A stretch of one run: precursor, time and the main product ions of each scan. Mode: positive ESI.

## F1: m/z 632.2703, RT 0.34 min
273.107	85
299.084	224
299.122	160
300.124	154
315.080	33
315.116	267
316.078	32
425.109	83
513.178	83
514.185	150
572.181	36
598.180	54
614.192	91
615.208	1000

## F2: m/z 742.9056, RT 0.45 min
136.940	115
202.968	39
218.943	199
234.912	98
268.833	24
284.976	120
292.882	31
300.943	516
316.919	396
382.945	43
382.966	22
398.925	195
414.898	22
449.000	31
464.947	285
464.974	20
480.915	167
480.931	281
496.909	37
546.788	52
546.946	119
546.989	34
562.930	656
578.899	303
644.936	205
660.903	85
683.144	38
742.905	1000

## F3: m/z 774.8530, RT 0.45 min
136.939	191
218.944	235
234.916	328
300.947	243
316.919	1000
332.893	249
398.924	314
414.897	176
480.921	337
496.898	704
496.974	30
512.865	99
512.881	84
578.901	338
578.929	77
594.874	742
610.852	63
676.877	516
676.925	49
692.830	36
692.845	45
714.727	55
774.855	864

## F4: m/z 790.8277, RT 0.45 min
136.941	166
176.871	34
218.943	353
234.914	508
300.946	60
316.919	822
332.896	512
398.919	158
414.895	660
496.898	668
512.872	683
528.838	43
528.853	65
594.873	1000
595.046	62
610.850	856
610.928	250
692.775	67
692.820	42
692.853	698
730.796	51
731.145	34
790.822	939

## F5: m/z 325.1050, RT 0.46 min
136.937	17
144.928	27
160.900	383
243.016	236
325.106	1000

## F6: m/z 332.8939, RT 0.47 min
136.940	1000
234.916	788
332.893	185

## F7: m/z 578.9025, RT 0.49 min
136.940	692
160.901	137
176.872	108
218.947	561
234.918	249
300.945	141
316.920	592
341.109	50
398.933	757
480.921	89
480.940	119
496.920	60
534.940	63
578.899	1000

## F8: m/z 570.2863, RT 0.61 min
116.968	104
134.979	29
195.036	894
568.470	27
570.287	1000

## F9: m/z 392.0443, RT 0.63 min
98.979	119
113.058	96
116.969	32
123.117	66
149.021	311
195.029	167
208.048	43
271.945	395
283.113	50
332.052	600
375.258	522
376.263	1000

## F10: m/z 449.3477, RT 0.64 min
74.098	129
133.062	15
134.068	17
194.122	18
225.197	10
337.017	44
376.263	260
393.091	25
432.221	20
449.349	1000

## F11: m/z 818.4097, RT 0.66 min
119.085	98
135.079	34
267.119	37
281.138	43
387.177	234
404.206	136
415.209	1000
432.236	522
818.400	212

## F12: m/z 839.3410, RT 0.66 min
425.133	250
453.164	1000
839.336	105

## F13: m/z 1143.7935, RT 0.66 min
376.259	544
393.286	1000
751.507	285
768.534	826
1143.780	183

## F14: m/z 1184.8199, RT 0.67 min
376.260	44
434.310	1000
809.558	344
1184.809	113

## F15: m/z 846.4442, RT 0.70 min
119.086	106
281.137	55
415.212	1000
432.236	549
846.438	205

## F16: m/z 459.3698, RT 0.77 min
107.083	97
119.048	112
119.085	174
135.082	120
177.088	100
194.118	313
237.147	231
239.160	434
245.231	213
256.961	210
263.236	182
266.118	183
281.246	770
291.196	160
299.265	259
301.075	130
356.978	177
371.183	117
378.342	237
388.332	858
399.007	150
403.232	338
406.337	1000
415.193	153
424.346	453
441.347	216
442.210	236
442.354	404

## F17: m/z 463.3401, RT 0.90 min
59.063	441
73.047	75
74.049	37
148.067	45
195.035	37
207.029	42
208.029	35
281.048	70
325.982	83
341.017	299
342.017	859
359.029	69
360.029	115
376.261	70
399.330	47
409.306	51
417.342	50
427.322	126
429.081	83
430.091	758
445.337	139
445.377	39
446.120	1000
446.341	59
463.338	887

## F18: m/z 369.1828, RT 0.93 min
55.056	64
83.049	444
175.014	137
193.079	96
249.110	82
257.054	56
313.120	1000
334.243	127
351.274	97
351.318	227
369.186	855

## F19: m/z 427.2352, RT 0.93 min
59.063	604
232.988	51
293.254	38
363.324	42
367.174	43
373.301	86
386.138	88
391.319	161
391.332	33
409.352	101
410.217	90
427.236	1000

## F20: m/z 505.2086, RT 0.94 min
225.106	86
337.025	609
393.074	171
393.087	1000
449.152	776

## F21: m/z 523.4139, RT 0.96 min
260.989	42
337.029	73
338.025	74
393.083	172
394.088	304
449.147	222
450.152	1000
506.213	90

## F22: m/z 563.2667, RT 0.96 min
59.063	177
195.035	18
317.183	7
441.287	9
503.119	9
503.304	112
505.128	9
507.219	7
521.315	29
527.310	29
561.468	17
563.267	1000

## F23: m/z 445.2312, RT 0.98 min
59.063	313
147.063	32
195.032	13
324.989	23
325.156	51
341.021	257
359.031	69
427.333	56
429.087	218
445.236	1000

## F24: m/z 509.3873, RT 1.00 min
139.120	29
195.032	34
205.167	28
230.249	29
261.107	31
319.277	52
337.026	92
340.274	72
345.099	27
360.257	46
380.181	28
393.080	64
393.104	39
408.984	39
414.340	106
429.320	86
438.328	41
438.352	66
449.140	124
456.350	232
474.365	309
474.386	78
491.369	86
492.340	32
492.367	104
492.377	36
492.395	29
509.386	1000

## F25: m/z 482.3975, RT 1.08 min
89.062	92
133.088	137
137.134	51
177.108	48
187.148	43
195.042	36
195.132	36
279.233	228
281.052	39
283.176	599
289.219	53
289.244	38
305.247	75
313.251	51
315.228	48
331.257	39
331.275	52
387.331	65
393.315	67
401.345	185
403.361	73
411.326	409
419.355	169
429.289	40
429.334	574
447.346	1000
465.356	796
482.405	973

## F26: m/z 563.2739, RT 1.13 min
59.063	100
195.036	13
351.315	21
387.186	6
441.301	18
501.278	19
503.261	6
503.303	133
521.306	28
527.404	20
563.276	1000

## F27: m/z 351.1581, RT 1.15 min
81.069	62
133.028	53
193.066	612
221.098	102
231.082	104
233.056	172
233.063	35
259.079	221
277.088	1000
291.043	117
295.099	354
319.217	123
351.155	215

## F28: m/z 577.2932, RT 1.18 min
59.063	148
89.062	10
95.085	9
121.064	7
133.088	7
177.112	27
195.036	17
234.186	18
278.218	25
453.186	19
456.943	51
457.234	13
457.255	26
516.357	21
517.313	21
519.425	7
560.384	180
560.430	14
577.292	1000

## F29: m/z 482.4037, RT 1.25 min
86.099	33
89.062	71
104.109	81
133.088	111
177.110	105
184.073	664
215.184	52
223.173	85
279.234	170
281.059	40
283.177	755
285.221	60
299.073	51
299.260	31
317.255	32
375.308	46
401.340	320
411.318	77
411.332	78
419.355	109
429.335	401
447.347	428
464.314	127
465.338	70
465.348	93
465.365	194
465.389	51
482.402	1000

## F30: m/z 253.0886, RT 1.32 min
59.063	319
88.938	32
114.954	43
116.968	771
134.979	52
195.036	1000
253.088	132

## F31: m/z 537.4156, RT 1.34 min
95.085	117
173.133	52
195.028	139
223.164	134
277.214	133
278.224	100
279.234	67
282.048	201
305.236	70
347.287	74
372.948	38
377.261	116
389.344	118
390.329	79
457.351	171
461.181	171
466.389	172
479.200	175
483.378	285
501.382	134
501.400	268
502.395	472
502.411	134
519.335	136
519.401	811
520.238	205
520.407	545
537.409	1000

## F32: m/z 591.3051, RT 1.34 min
59.063	80
104.108	29
393.076	15
393.101	15
408.247	10
449.148	16
531.150	45
531.226	25
531.311	23
531.373	11
532.254	194
533.346	83
533.370	11
533.405	23
573.460	12
574.241	29
574.401	72
574.414	18
591.312	1000

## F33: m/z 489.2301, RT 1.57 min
59.062	104
105.070	247
119.050	66
195.036	106
209.119	53
211.136	11
237.082	52
249.112	29
267.163	17
294.990	27
295.002	14
303.227	11
321.240	28
341.135	34
369.171	86
387.167	15
418.378	32
429.009	33
429.158	33
471.338	17
472.325	17
489.228	1000

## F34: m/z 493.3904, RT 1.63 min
59.063	161
59.067	100
135.116	155
195.031	112
239.002	508
251.044	212
251.208	73
299.114	79
299.188	106
307.119	187
308.108	80
363.188	58
364.179	561
415.355	280
419.240	250
420.239	227
433.031	254
433.209	223
433.363	64
439.355	376
449.233	65
457.357	498
457.384	82
457.401	65
475.383	841
476.301	1000
476.353	133
476.373	167

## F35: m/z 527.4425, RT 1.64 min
59.063	234
89.059	19
104.107	11
133.084	23
184.074	38
299.197	8
327.202	61
328.208	39
333.202	12
467.147	7
483.171	14
485.293	8
491.317	15
491.399	8
492.294	8
510.310	27
510.335	21
510.413	21
527.439	1000

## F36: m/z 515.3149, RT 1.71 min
86.098	18
104.108	105
136.934	18
162.945	39
180.963	8
184.071	15
192.956	9
199.167	7
222.022	8
240.100	12
260.930	15
283.275	9
295.186	20
313.276	35
359.179	7
419.186	8
419.263	24
431.178	60
449.201	33
462.418	8
475.219	17
476.769	14
478.264	6
478.325	147
480.406	6
485.776	65
513.671	17
515.313	1000

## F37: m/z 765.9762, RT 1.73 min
104.108	48
459.240	275
518.323	1000

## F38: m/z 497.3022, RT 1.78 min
86.098	49
104.108	244
105.111	72
125.000	69
184.074	1000
185.077	315
314.278	67
479.333	484
495.753	39

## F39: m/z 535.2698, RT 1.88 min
59.064	181
104.109	18
119.084	52
120.087	15
161.136	23
195.036	141
249.127	18
254.973	32
255.157	131
256.965	29
359.181	22
363.178	22
414.953	18
431.216	19
475.218	101
475.280	30
475.375	15
476.206	15
476.233	29
477.183	63
479.265	37
482.355	18
500.376	21
517.359	21
517.401	26
518.265	163
518.399	61
535.274	1000

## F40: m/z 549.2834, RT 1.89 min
59.063	134
184.072	48
185.078	9
195.035	48
196.042	7
229.009	10
258.118	5
305.257	6
321.249	8
323.276	8
325.202	13
435.173	13
435.342	7
489.038	9
489.153	12
489.181	9
490.216	9
490.260	32
490.285	7
491.242	12
491.366	29
493.216	9
495.414	7
513.439	10
531.458	11
532.410	7
549.286	1000

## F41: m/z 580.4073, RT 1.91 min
184.073	112
504.342	63
522.355	1000
580.407	120

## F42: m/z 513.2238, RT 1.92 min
146.874	19
148.886	26
184.071	21
232.984	177
245.153	18
250.992	78
319.191	154
337.204	33
442.371	28
457.151	469
478.396	44
496.404	48
513.221	1000

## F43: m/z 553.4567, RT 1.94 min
59.063	344
195.036	25
295.232	18
319.187	74
415.292	22
485.253	31
493.171	26
493.314	79
497.095	32
511.331	16
517.413	13
517.488	32
518.385	43
535.401	26
536.402	93
536.422	27
553.458	1000

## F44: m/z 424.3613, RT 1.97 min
57.073	83
59.064	42
85.108	95
89.060	116
133.085	153
149.024	402
167.031	71
177.119	73
195.126	57
213.219	60
221.135	41
239.151	659
279.161	103
301.280	47
303.214	71
304.221	559
320.193	49
327.243	74
364.186	130
364.243	78
406.343	55
407.330	1000

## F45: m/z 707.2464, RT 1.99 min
217.023	46
232.989	30
324.905	96
427.011	947
445.021	135
457.150	200
513.217	192
707.250	1000

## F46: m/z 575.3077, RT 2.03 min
59.063	133
121.100	15
195.039	30
217.017	6
277.219	20
279.232	32
373.345	14
387.360	6
461.359	33
513.218	7
514.239	13
515.224	37
515.341	33
517.374	7
521.418	6
539.437	7
539.460	7
543.404	49
557.376	14
557.458	104
573.471	14
575.310	1000

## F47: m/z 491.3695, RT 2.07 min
117.010	47
147.020	40
165.032	67
183.041	164
211.130	135
229.003	398
297.240	97
379.107	93
417.161	34
435.169	1000
491.369	899

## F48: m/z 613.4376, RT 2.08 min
280.237	28
392.356	30
406.370	35
436.352	37
542.467	34
553.316	29
560.474	269
577.476	37
578.485	888
595.493	30
596.496	280
613.442	1000

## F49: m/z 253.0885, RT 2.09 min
59.062	498
88.937	41
114.952	34
116.968	932
134.978	72
152.989	38
195.036	1000
253.089	102

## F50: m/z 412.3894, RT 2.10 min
59.063	778
100.110	46
100.115	45
149.024	50
217.016	209
218.022	164
232.982	170
293.009	123
352.042	96
395.318	61
412.386	1000

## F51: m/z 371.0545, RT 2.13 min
59.063	376
116.968	705
129.054	46
134.976	95
195.036	1000
232.987	62
268.268	67
268.940	67
268.958	89
329.011	370
336.326	50
336.343	75
353.031	51
355.071	51
371.055	951

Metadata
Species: Homo sapiens
Clinical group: bipolar disorder
Material: fasted plasma
Method: positive mode QTOF
Title: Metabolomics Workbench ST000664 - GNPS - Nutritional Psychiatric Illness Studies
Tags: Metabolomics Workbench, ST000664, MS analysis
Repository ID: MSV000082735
